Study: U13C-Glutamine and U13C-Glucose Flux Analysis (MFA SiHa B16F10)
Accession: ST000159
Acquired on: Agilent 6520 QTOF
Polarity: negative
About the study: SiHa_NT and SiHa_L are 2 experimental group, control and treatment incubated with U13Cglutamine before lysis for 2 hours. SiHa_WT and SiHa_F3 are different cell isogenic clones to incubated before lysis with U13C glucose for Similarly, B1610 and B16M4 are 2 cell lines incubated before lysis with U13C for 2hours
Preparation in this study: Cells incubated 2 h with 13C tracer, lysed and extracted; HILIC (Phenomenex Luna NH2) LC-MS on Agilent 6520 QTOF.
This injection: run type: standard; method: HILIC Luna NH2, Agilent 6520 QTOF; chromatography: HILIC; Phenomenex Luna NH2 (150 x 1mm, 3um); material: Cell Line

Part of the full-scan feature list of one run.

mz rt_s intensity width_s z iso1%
292.892 65 2.8e3 58 - -
249.038 97 3.1e3 23 - -
325.031 102 2.8e3 99 1 28
249.040 109 3.6e3 15 - -
345.092 113 3.6e3 23 - -
253.022 114 4.2e3 102 1 23
292.894 114 2.6e3 22 - -
318.150 115 2.8e3 29 - -
175.046 116 6.8e4 26 1 12
232.927 116 8.0e3 19 - -
249.042 118 3.3e3 21 - -
325.025 119 4.0e3 25 - -
432.264 121 2.8e3 34 - -
274.055 121 2.6e3 28 - -
174.061 125 3.1e3 43 - -
366.337 140 3.0e3 23 - -
336.327 141 2.2e4 16 1 24
426.358 144 5.0e3 18 1 35
405.303 146 3.5e3 23 1 32
701.590 148 1.4e4 15 1 50
551.344 148 5.6e3 12 1 52
389.307 148 3.5e3 23 - -
617.481 148 3.4e3 11 1 45
405.156 150 2.4e4 12 1 29
239.060 150 1.3e4 11 1 25
313.077 150 1.1e4 10 1 28
223.028 150 9.1e3 10 - -
165.041 150 7.7e3 10 1 15
599.233 150 6.6e3 16 1 45
641.572 151 2.7e4 11 1 51
186.973 151 8.4e3 9 1 14
168.964 151 4.1e3 7 - -
285.047 151 3.7e3 409 - -
156.945 151 3.5e3 7 - -
297.045 151 2.9e3 15 - -
154.947 152 4.3e4 7 - -
292.892 152 3.1e4 4 1 21
955.972 152 1.7e4 23 1 21
331.268 152 1.6e4 7 1 27
211.079 152 1.6e4 10 1 18
